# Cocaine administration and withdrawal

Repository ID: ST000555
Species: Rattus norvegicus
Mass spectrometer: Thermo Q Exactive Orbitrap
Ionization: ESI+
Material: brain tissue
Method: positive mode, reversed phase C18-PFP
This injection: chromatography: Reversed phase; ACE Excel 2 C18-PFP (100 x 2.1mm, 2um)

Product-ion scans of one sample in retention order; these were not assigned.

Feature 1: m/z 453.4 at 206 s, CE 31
209.2 ... 12; 210.2 ... 5; 226.2 ... 6; 336.2 ... 7; 337.2 ... 2; 417.4 ... 2; 435.4 ... 100; 436.4 ... 30

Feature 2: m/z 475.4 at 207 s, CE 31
365.4 ... 4; 431.4 ... 4; 457.3 ... 66; 458.4 ... 16; 475.4 ... 100

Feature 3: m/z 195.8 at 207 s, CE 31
163.9 ... 100; 177.2 ... 5; 178.1 ... 14

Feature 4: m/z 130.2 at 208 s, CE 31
57.1 ... 41; 71.1 ... 100; 74.2 ... 3; 83.1 ... 3; 84.1 ... 18; 85.1 ... 2; 97.1 ... 4; 102.1 ... 7; 109.1 ... 2; 111.0 ... 7; 112.1 ... 11; 113.0 ... 11

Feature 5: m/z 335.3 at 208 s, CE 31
318.1 ... 50; 318.8 ... 2; 326.6 ... 100

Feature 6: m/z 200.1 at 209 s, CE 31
74.2 ... 18; 100.1 ... 4; 111.2 ... 6; 124.1 ... 7; 125.2 ... 15; 126.2 ... 4; 135.2 ... 2; 139.1 ... 2; 153.1 ... 4; 154.1 ... 51; 157.1 ... 2; 163.1 ... 4; 167.0 ... 7; 171.2 ... 4; 172.2 ... 3; 181.1 ... 27; 182.1 ... 100; 183.1 ... 30

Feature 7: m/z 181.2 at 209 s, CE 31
132.2 ... 2; 133.1 ... 50; 134.1 ... 100; 135.1 ... 31; 136.2 ... 3; 162.0 ... 3

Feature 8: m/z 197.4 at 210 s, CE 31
124.1 ... 100; 135.1 ... 2; 151.1 ... 2; 152.2 ... 3; 164.2 ... 4; 165.1 ... 5; 166.1 ... 4; 168.2 ... 5; 169.2 ... 2; 179.1 ... 13; 180.2 ... 13; 181.2 ... 12

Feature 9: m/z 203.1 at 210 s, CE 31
112.1 ... 2; 156.2 ... 8; 159.0 ... 100; 160.2 ... 3; 183.9 ... 2; 185.1 ... 9; 186.0 ... 3

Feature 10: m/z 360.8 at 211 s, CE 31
117.2 ... 7; 181.1 ... 8; 229.0 ... 9; 237.2 ... 6; 241.3 ... 4; 246.1 ... 7; 250.3 ... 12; 263.6 ... 6; 276.3 ... 7; 283.8 ... 11; 296.4 ... 6; 298.4 ... 7; 303.2 ... 9; 305.2 ... 7; 312.0 ... 15; 313.3 ... 38; 314.2 ... 35; 315.4 ... 12; 316.3 ... 11; 317.1 ... 100; 318.1 ... 25; 327.3 ... 12; 328.4 ... 11; 329.3 ... 16; 330.4 ... 5; 331.3 ... 4; 333.1 ... 5; 334.0 ... 6; 340.2 ... 7; 341.1 ... 10; 342.2 ... 60; 343.2 ... 36; 344.2 ... 16; 346.0 ... 11; 346.6 ... 4; 351.6 ... 5

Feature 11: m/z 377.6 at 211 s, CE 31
133.2 ... 12; 134.1 ... 24; 135.2 ... 52; 136.3 ... 13; 236.3 ... 36; 237.1 ... 16; 242.0 ... 18; 243.1 ... 33; 257.2 ... 27; 267.2 ... 15; 268.2 ... 24; 269.2 ... 12; 285.2 ... 14; 288.2 ... 18; 292.2 ... 13; 301.2 ... 14; 313.3 ... 12; 317.0 ... 20; 318.3 ... 20; 328.0 ... 22; 330.3 ... 27; 331.3 ... 36; 332.6 ... 53; 333.3 ... 51; 334.2 ... 46; 342.4 ... 13; 344.3 ... 39; 346.5 ... 23; 349.1 ... 30; 350.2 ... 25; 358.3 ... 56; 359.1 ... 97; 360.2 ... 100; 361.1 ... 13; 368.9 ... 18; 377.3 ... 13

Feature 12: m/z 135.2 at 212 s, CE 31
89.1 ... 100; 107.2 ... 8; 117.2 ... 2; 135.1 ... 10

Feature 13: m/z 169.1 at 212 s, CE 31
107.2 ... 2; 123.2 ... 4; 137.1 ... 8; 141.2 ... 9; 150.2 ... 82; 151.1 ... 100

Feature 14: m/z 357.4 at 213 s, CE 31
340.2 ... 74; 348.6 ... 100; 349.3 ... 2

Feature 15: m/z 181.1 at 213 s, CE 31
132.3 ... 4; 133.2 ... 59; 134.1 ... 100; 135.1 ... 23; 149.0 ... 20; 161.0 ... 2; 162.0 ... 4; 163.1 ... 4

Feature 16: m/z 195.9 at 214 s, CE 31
151.1 ... 3; 163.9 ... 100; 177.1 ... 8; 178.0 ... 7

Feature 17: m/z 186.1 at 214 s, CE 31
76.9 ... 2; 95.1 ... 3; 97.2 ... 2; 107.1 ... 3; 109.2 ... 4; 110.2 ... 64; 111.2 ... 7; 120.1 ... 3; 121.1 ... 2; 123.2 ... 16; 125.1 ... 4; 126.1 ... 10; 127.1 ... 2; 138.2 ... 6; 139.1 ... 18; 140.1 ... 12; 141.1 ... 4; 142.1 ... 3; 143.1 ... 7; 144.2 ... 3; 149.1 ... 7; 150.6 ... 7; 151.2 ... 11; 153.1 ... 7; 154.0 ... 11; 155.0 ... 4; 157.2 ... 25; 158.1 ... 7; 167.1 ... 90; 168.2 ... 55; 169.0 ... 100; 170.0 ... 18

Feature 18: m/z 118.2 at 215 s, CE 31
72.1 ... 100; 100.1 ... 2

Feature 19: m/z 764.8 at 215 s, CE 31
296.2 ... 4; 304.8 ... 14; 354.3 ... 8; 414.2 ... 4; 452.3 ... 13; 453.1 ... 6; 513.4 ... 7; 586.5 ... 7; 595.3 ... 16; 596.3 ... 4; 608.3 ... 100; 609.4 ... 34; 610.3 ... 6; 644.8 ... 18; 645.5 ... 13; 651.8 ... 8; 678.1 ... 23; 679.1 ... 7; 685.0 ... 56; 686.0 ... 6; 693.2 ... 5; 701.3 ... 16; 702.2 ... 11; 703.2 ... 6; 707.4 ... 14; 708.1 ... 5; 708.9 ... 76; 711.2 ... 6; 718.0 ... 40; 719.1 ... 6; 721.2 ... 6; 722.1 ... 4; 727.8 ... 15; 737.0 ... 17; 750.3 ... 25; 754.1 ... 4

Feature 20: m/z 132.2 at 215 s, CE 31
86.1 ... 100

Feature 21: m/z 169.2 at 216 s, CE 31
123.1 ... 3; 137.0 ... 10; 141.2 ... 10; 150.1 ... 83; 151.1 ... 100

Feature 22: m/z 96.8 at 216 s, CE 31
55.2 ... 36; 67.2 ... 9; 68.1 ... 5; 69.0 ... 85; 76.9 ... 2; 78.3 ... 4; 79.1 ... 100

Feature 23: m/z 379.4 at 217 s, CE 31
362.2 ... 72; 370.7 ... 100

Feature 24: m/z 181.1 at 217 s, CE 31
132.1 ... 2; 133.2 ... 58; 134.1 ... 100; 135.1 ... 21; 149.0 ... 25; 160.9 ... 3; 162.0 ... 4; 163.1 ... 6

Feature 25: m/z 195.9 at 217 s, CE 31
163.9 ... 100; 167.2 ... 2; 177.1 ... 4; 178.1 ... 5

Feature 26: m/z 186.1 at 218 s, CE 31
95.1 ... 3; 97.1 ... 2; 110.1 ... 83; 111.2 ... 8; 115.1 ... 2; 120.1 ... 2; 121.1 ... 3; 123.1 ... 16; 124.2 ... 5; 125.1 ... 7; 126.1 ... 6; 127.1 ... 3; 129.1 ... 2; 138.1 ... 7; 139.2 ... 21; 140.2 ... 12; 141.0 ... 7; 142.0 ... 3; 143.0 ... 10; 149.1 ... 10; 150.2 ... 2; 151.2 ... 8; 153.1 ... 9; 154.1 ... 5; 155.0 ... 4; 156.3 ... 4; 157.1 ... 22; 158.1 ... 8; 159.1 ... 6; 167.1 ... 96; 168.1 ... 36; 169.0 ... 100; 170.1 ... 14; 186.2 ... 2

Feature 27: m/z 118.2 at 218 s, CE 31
72.1 ... 100; 100.1 ... 2

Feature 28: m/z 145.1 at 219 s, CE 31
85.1 ... 100; 86.1 ... 7; 98.2 ... 3; 99.1 ... 8; 100.1 ... 3; 101.0 ... 4; 103.1 ... 5; 126.3 ... 6; 127.1 ... 68

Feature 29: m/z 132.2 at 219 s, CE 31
86.1 ... 100

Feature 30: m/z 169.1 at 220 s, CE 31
109.2 ... 2; 123.2 ... 5; 137.0 ... 12; 141.1 ... 12; 150.1 ... 90; 151.1 ... 100; 152.1 ... 2

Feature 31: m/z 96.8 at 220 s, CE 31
55.2 ... 65; 64.1 ... 2; 67.3 ... 10; 69.1 ... 94; 79.1 ... 100; 81.1 ... 3; 97.2 ... 4

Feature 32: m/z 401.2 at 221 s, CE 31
251.6 ... 4; 273.6 ... 3; 295.5 ... 4; 384.2 ... 100; 392.6 ... 79

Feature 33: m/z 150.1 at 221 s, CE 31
107.2 ... 66; 108.1 ... 4; 117.3 ... 2; 121.0 ... 19; 122.1 ... 19; 123.2 ... 80; 130.1 ... 16; 131.1 ... 91; 132.1 ... 100; 133.1 ... 31; 150.1 ... 20

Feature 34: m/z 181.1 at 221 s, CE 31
132.1 ... 3; 133.2 ... 64; 134.1 ... 100; 135.1 ... 23; 149.0 ... 26; 160.9 ... 3; 162.0 ... 5; 163.1 ... 7

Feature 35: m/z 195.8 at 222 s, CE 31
149.2 ... 2; 151.1 ... 3; 163.3 ... 13; 164.0 ... 100; 177.1 ... 7; 178.1 ... 9

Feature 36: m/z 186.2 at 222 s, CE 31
83.2 ... 3; 95.2 ... 2; 97.1 ... 3; 107.2 ... 2; 110.1 ... 91; 111.1 ... 9; 121.1 ... 4; 123.2 ... 15; 125.1 ... 4; 126.2 ... 10; 127.2 ... 3; 129.0 ... 5; 130.2 ... 3; 138.3 ... 7; 139.2 ... 21; 140.2 ... 21; 141.1 ... 53; 142.1 ... 47; 143.1 ... 15; 144.2 ... 3; 149.1 ... 6; 150.3 ... 2; 151.2 ... 11; 153.0 ... 11; 154.0 ... 8; 155.1 ... 4; 156.4 ... 3; 157.1 ... 19; 158.2 ... 9; 159.1 ... 4; 166.5 ... 8; 167.1 ... 100; 168.2 ... 44; 169.0 ... 93; 170.1 ... 8; 171.6 ... 3

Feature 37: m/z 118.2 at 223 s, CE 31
72.1 ... 100; 100.0 ... 3

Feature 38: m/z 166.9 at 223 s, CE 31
107.2 ... 10; 109.2 ... 4; 111.1 ... 3; 120.1 ... 58; 121.2 ... 20; 123.0 ... 11; 125.2 ... 7; 134.1 ... 7; 135.0 ... 100; 136.0 ... 3; 138.0 ... 14; 139.1 ... 16; 148.1 ... 9; 149.1 ... 69; 150.2 ... 21; 153.0 ... 4

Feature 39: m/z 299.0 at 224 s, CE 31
150.1 ... 100

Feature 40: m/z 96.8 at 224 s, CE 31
54.9 ... 60; 68.3 ... 36; 69.2 ... 100; 79.1 ... 98; 97.1 ... 30
